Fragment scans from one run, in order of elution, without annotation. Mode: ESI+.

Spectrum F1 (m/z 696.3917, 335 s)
- Major: 583.324,455.266,342.182,245.114,200.140
- Minor: 638.352,584.328,537.303,472.291,246.118,228.134,217.133,195.114,183.112

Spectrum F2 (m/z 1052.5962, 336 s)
- Major: 941.514,941.014,828.434,827.429,583.323,245.113
- Minor: 1032.609,942.015,584.326,455.266,373.171,342.181,246.116,200.139

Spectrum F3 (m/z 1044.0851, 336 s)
- Major: 828.432,827.429,583.323,245.113
- Minor: 1032.608,829.435,638.352,584.327,472.291,455.267,373.171,355.161,342.183,246.116

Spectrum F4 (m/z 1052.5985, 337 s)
- Major: 941.516,941.006,828.433,827.427,583.323,245.113
- Minor: 1032.607,942.021,638.351,584.328,455.267,373.170,342.180,246.118

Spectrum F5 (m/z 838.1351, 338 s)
- Major: 821.416,653.362,583.323,455.265,340.161,245.113
- Minor: 828.435,827.429,638.349,584.326,453.244,342.180,246.117,226.119

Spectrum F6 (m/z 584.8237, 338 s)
- Major: 399.203,337.222,331.202,303.207,230.114,217.133,213.085,183.148,140.142
- Minor: 558.015,245.127,231.120,204.139,155.082

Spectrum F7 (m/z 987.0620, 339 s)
- Major: 828.430,827.429,583.322,342.183,246.116,245.112
- Minor: 751.429,638.354,584.322,472.292,455.264,373.171,356.149,355.158

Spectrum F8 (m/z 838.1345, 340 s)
- Major: 821.420,653.362,583.323,453.245,245.114
- Minor: 828.429,827.434,638.350,584.326,455.265,342.182,340.162,246.118,226.119

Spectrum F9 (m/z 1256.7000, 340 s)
- Major: 828.433,827.431,654.363,653.361,584.326,583.325,245.113
- Minor: 1032.605,926.503,829.434,635.349,455.264,453.243,246.117

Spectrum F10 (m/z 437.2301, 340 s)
- Major: 348.182,347.176,323.165,320.188,319.183,212.139,205.119,195.113,173.116,172.116
- Minor: 209.123,200.117,188.144,84.043

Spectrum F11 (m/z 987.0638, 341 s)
- Major: 828.437,827.429,583.325,245.113
- Minor: 984.480,751.433,584.325,473.303,472.292,455.264,355.161,342.184,246.117,215.140

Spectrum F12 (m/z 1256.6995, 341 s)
- Major: 828.432,827.429,653.361,584.329,583.324,245.114
- Minor: 1032.607,926.497,829.435,654.365,455.265,453.246,373.173,246.119

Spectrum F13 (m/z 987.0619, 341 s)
- Major: 827.431,583.325,245.114
- Minor: 985.480,984.474,829.435,828.435,751.424,584.326,455.267,373.171,355.163,342.181,246.117

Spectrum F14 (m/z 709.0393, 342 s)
- Major: 633.665,633.335,632.995,326.205,326.172,245.116,230.161,229.155,211.144,201.140,200.140,183.151,183.111,120.079

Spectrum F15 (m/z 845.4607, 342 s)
- Major: 843.402,653.363,583.322,453.245,342.180,246.118,245.113,229.154
- Minor: 827.427,749.429,638.344,584.330,455.262,340.161

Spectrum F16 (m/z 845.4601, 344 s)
- Major: 843.402,583.322,455.265,453.245,344.182,245.112,229.152,227.104
- Minor: 827.427,653.361,342.184,340.162,197.128,169.133

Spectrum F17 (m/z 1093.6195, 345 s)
- Major: 927.501,926.498,583.324,345.184,344.181,227.103
- Minor: 1032.611,928.503,865.479,638.351,584.326,472.240,455.264,199.108

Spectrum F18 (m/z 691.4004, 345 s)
- Major: 584.327,583.324,472.290,455.262,427.273,344.181,342.182,245.127,229.154,229.118,227.103,217.136,211.145,199.107

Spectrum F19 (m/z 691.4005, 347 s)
- Major: 584.325,583.322,472.291,456.266,455.263,344.183,342.183,245.128,229.119,227.103,217.132,211.145,199.109,183.150

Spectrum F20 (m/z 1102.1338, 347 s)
- Major: 991.049,990.547,927.503,926.498,583.325,345.184,344.182,227.103
- Minor: 1032.613,991.550,928.500,865.479,584.327,472.241

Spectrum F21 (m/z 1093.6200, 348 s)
- Major: 927.502,926.499,583.324,345.185,344.181,227.103
- Minor: 1032.613,928.503,584.328,472.240,455.265,342.182,229.118,199.108

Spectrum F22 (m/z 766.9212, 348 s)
- Major: 607.344,584.328,583.323,508.276,480.280,455.266,410.211,409.208,381.214,344.181,310.140,227.103,199.107,169.133

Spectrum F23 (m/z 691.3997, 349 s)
- Major: 584.328,583.324,486.270,472.292,455.265,427.271,344.183,342.181,245.128,229.119,227.103,217.131,199.108,183.149

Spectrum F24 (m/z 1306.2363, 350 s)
- Major: 927.503,926.498,653.361,583.323,472.239,345.185,344.182,227.103
- Minor: 1032.610,928.501,654.359,635.350,584.328,453.246

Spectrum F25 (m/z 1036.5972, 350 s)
- Major: 927.501,926.497,583.324,345.185,344.181,227.102
- Minor: 928.502,751.431,584.329,472.243,455.267,342.181,229.118,199.107

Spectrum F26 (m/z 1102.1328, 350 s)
- Major: 991.046,990.539,927.503,926.498,583.324,345.186,344.182,227.103
- Minor: 1083.552,991.546,584.325,472.243,245.114,200.139

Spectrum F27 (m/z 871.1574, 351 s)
- Major: 653.362,638.349,584.325,583.325,455.264,453.246,345.184,344.182,342.183,340.161,227.102,226.117,199.108
- Minor: 229.117

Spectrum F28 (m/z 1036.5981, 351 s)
- Major: 927.498,926.497,583.324,345.185,344.182,227.103
- Minor: 584.328,472.241,455.264,454.233,342.183,247.130,229.118,199.108

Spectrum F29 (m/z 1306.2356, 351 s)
- Major: 927.507,926.496,653.362,584.326,583.322,345.185,344.180,227.105
- Minor: 1032.613,928.494,654.365,472.236,455.264,340.162

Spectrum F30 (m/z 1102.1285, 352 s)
- Major: 1085.561,1084.553,1083.550,927.509,926.499,594.325,583.323,365.216,345.185,344.181,227.102
- Minor: 990.548,245.112,230.114

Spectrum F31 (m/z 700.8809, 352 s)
- Major: 583.335,384.236,383.226,365.216,286.178,245.120,229.155,217.134,211.145,183.151,155.081
- Minor: 611.351,512.289,227.102

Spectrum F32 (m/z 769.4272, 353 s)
- Major: 584.325,583.322,508.267,455.265,344.182,342.183,245.114,229.153,228.134,227.101,199.108
- Minor: 308.197,211.144,101.069

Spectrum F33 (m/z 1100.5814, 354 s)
- Major: 1085.554,1084.554,1083.553,344.181
- Minor: 927.491,926.503,719.339,609.342,594.326,583.322,365.218,337.221,245.112,227.104

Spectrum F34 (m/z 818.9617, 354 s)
- Major: 710.420,584.321,583.325,455.267,345.184,344.182,229.154,227.102
- Minor: 711.420,611.360,229.117,211.144,199.107,183.148

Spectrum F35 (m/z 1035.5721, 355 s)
- Major: 1032.606,828.435,827.429,638.351,584.323,583.323,344.180,245.113
- Minor: 1033.613,455.265,409.241,308.193,246.116,229.155

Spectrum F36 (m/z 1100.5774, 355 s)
- Major: 1085.562,1084.554,1083.550,365.215,344.183
- Minor: 1032.603,926.497,839.438,609.334,583.325,337.222,230.111,229.153,227.105

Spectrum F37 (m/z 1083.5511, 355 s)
- Major: 1083.551,1032.604,927.501,926.499,638.350,584.329,583.323,365.215,345.185,344.182,227.102
- Minor: 719.338,609.338,337.220

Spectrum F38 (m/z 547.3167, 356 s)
- Major: 456.269,455.268,427.268,342.181,267.206,245.114,239.212,217.132,140.141,120.080
- Minor: 472.295,314.186,195.113,126.055

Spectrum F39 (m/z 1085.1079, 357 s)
- Major: 1083.551,1032.607,926.497,609.339,583.323,365.219,344.182,337.226
- Minor: 927.502,839.434,638.351,577.294,345.185,227.102

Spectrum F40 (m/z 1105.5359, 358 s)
- Major: 1105.537
- Minor: 1103.482,1086.601,1085.553,1084.560,706.392,584.324,583.318,455.259,345.180,344.178,292.208,245.112,230.114

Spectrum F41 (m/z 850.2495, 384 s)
- Major: 430.093,429.092,371.104,359.030,357.068,356.070,355.069,341.011,300.062,299.064,285.011,266.995,225.044,223.062

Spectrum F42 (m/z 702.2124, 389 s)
- Major: 429.087,371.102,359.030,356.071,355.070,341.017,299.061,285.008,281.051,223.064
- Minor: 445.117,360.031,267.000,225.047

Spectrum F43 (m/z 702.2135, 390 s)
- Major: 429.088,371.100,359.029,357.068,356.069,355.070,341.019,299.062,285.009,281.052,225.044,223.063
- Minor: 267.001,224.064

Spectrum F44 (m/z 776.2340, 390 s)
- Major: 429.087,371.104,359.028,357.069,356.070,355.069,341.018,299.062,285.011,281.050,223.062
- Minor: 373.093,372.103,225.047

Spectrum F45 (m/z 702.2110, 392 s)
- Major: 429.086,371.102,359.027,357.067,356.072,355.069,341.018,300.061,299.062,285.009,281.054,225.046,223.063
- Minor: 266.999

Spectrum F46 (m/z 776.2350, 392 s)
- Major: 429.088,371.098,359.031,357.068,356.072,355.070,341.016,299.062,285.012,281.053,223.063
- Minor: 372.105,301.060,225.043

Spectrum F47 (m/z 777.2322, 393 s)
- Major: 429.090,371.098,360.030,359.028,357.066,356.071,355.070,341.018,300.063,299.060,285.010,281.051,223.062
- Minor: 224.066

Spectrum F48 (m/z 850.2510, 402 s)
- Major: 430.093,429.090,371.103,360.029,359.028,357.067,356.075,355.067,341.018,299.063,297.084,285.014,281.053,223.064

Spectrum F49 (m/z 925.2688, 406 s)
- Major: 430.091,429.088,372.102,371.101,359.029,357.068,356.067,355.071,300.068,299.061,297.079,281.048
- Minor: 285.012,223.064

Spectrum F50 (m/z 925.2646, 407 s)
- Major: 445.119,429.089,372.102,371.101,359.028,357.067,356.069,355.069,341.021,299.062,281.052,223.061
- Minor: 430.089,297.081

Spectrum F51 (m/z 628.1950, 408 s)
- Major: 371.101,359.030,357.067,356.071,355.070,341.018,299.061,285.010,281.054,267.000,225.044,223.064
- Minor: 300.064,224.065

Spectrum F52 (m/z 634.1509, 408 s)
- Major: 634.148,374.090,358.068,357.066,356.070,300.062,287.010,227.039,226.063,225.050,223.071
- Minor: 359.067,302.060,301.057

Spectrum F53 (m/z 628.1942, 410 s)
- Major: 359.025,356.071,355.072,299.061,285.009,281.052,266.997,225.044,224.064,223.064
- Minor: 371.101,357.066,341.014,297.081

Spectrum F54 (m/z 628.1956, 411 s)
- Major: 371.098,359.029,357.071,356.075,355.069,300.067,299.063,285.009,281.050,266.998,225.044,223.065
- Minor: 373.092,224.062

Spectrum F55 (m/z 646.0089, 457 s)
- Major: 644.009
- Minor: 459.893,449.030,445.067,302.081,289.033,257.209,195.089

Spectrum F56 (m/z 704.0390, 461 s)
- Major: 645.006,644.009,602.027
- Minor: 701.106,603.023,494.994,439.831,342.808,336.910,315.984,226.157,225.101,199.031,171.076

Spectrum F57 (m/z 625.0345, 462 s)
- Major: 623.031,622.029
- Minor: 540.007,477.987

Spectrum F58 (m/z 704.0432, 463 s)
- Major: 645.011,644.007
- Minor: 685.991,644.075,643.833,622.037,611.971,514.927,508.695,470.083,398.710,375.929,199.175,143.077

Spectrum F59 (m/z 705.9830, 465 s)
- Major: 644.010
- Minor: 705.990,701.353,645.968,645.023,643.955,622.031,602.030,601.982,495.092,397.076,327.981,203.052,192.960

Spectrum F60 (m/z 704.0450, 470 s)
- Major: 644.009
- Minor: 685.979,671.969,657.996,614.775,602.017,520.836,403.039,393.050,376.900,367.929,356.129

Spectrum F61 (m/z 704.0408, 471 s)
- Major: 645.010,644.011
- Minor: 686.990,682.019,602.027,601.060,330.916,84.077

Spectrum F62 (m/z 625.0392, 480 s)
- Major: 623.032,622.029
- Minor: 558.017,540.006,477.990

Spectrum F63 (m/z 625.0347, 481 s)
- Major: 623.033,622.029
- Minor: 558.017,540.006,477.989

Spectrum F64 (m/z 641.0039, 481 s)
- Major: 637.984,602.021,476.864,384.908,331.961,182.030

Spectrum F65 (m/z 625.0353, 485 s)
- Major: 623.033,622.029
- Minor: 540.007,477.990

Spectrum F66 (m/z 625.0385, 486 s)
- Major: 623.032,622.029
- Minor: 558.019,540.007,477.991

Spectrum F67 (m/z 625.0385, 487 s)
- Major: 623.032,622.029
- Minor: 558.017,540.005,477.992

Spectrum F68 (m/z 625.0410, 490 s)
- Major: 623.033,622.029
- Minor: 540.006,477.989

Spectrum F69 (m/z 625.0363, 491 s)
- Major: 623.033,622.029
- Minor: 540.008,477.988

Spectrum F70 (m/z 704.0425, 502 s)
- Major: 645.016,644.014
- Minor: 665.941,630.683,602.023,510.124,446.856,394.828,328.040

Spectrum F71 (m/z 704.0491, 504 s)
- Major: 645.014,644.009
- Minor: 670.218,602.029,568.706,562.045,518.014,492.188,491.950,491.021,460.911,429.214,392.894,158.991

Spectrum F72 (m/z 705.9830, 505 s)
- Major: 645.022,644.007,622.024
- Minor: 624.694,619.885,602.024,547.816,324.771,175.036,84.081

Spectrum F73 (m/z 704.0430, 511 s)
- Major: 645.012,644.004,602.024
- Minor: 646.021,505.904,196.869,162.054

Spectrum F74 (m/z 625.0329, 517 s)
- Major: 623.032,622.029
- Minor: 558.016,540.007,477.992

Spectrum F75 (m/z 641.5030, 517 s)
- Major: 641.503,639.981,603.020,602.024,518.013,350.877,341.979,326.954,318.993,304.941

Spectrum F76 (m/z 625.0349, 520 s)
- Major: 623.032,622.030
- Minor: 540.007,477.990

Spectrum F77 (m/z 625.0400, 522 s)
- Major: 623.033,622.029
- Minor: 540.006,477.990

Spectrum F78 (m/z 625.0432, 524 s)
- Major: 623.033,622.029
- Minor: 558.017,541.010,540.006,477.989

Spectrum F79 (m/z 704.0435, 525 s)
- Major: 645.013,644.010
- Minor: 667.373,646.021,622.028,602.992,602.020,572.113,531.230,372.925,354.877,315.982

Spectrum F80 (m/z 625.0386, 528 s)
- Major: 623.031,622.029
- Minor: 558.017,540.007,477.990

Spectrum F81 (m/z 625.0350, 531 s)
- Major: 623.032,622.029
- Minor: 540.006,477.990

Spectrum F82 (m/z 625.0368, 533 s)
- Major: 623.032,622.029
- Minor: 540.005,477.989

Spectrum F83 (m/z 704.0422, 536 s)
- Major: 645.007,644.006,602.019
- Minor: 685.966,648.488,610.769,582.008,463.100,447.111,364.014,326.919,237.053,155.083,151.041

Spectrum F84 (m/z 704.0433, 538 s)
- Major: 645.011,644.013
- Minor: 643.950,622.037,614.832,602.017,554.853,544.941,495.756,488.021,285.012,176.062,84.955

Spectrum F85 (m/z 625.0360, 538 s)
- Major: 623.031,622.028
- Minor: 540.005,477.988

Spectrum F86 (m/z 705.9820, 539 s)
- Major: 645.017,644.008
- Minor: 696.017,622.052,603.031,602.015,540.019,462.273,332.009,293.964,85.084,84.078

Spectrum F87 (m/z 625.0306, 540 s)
- Major: 623.032,622.029
- Minor: 558.017,540.006,477.990

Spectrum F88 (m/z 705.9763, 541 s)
- Major: 705.972,645.014,644.008,602.022
- Minor: 644.959,622.022,543.062,512.918,509.690,468.874,267.101,255.978,242.105,115.040

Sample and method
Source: Staphylococcus aureus
MS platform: impact
Run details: medium: CA-MHB; strain: LAC; method: positive polarity, MS2; time: 3.0 h
Project: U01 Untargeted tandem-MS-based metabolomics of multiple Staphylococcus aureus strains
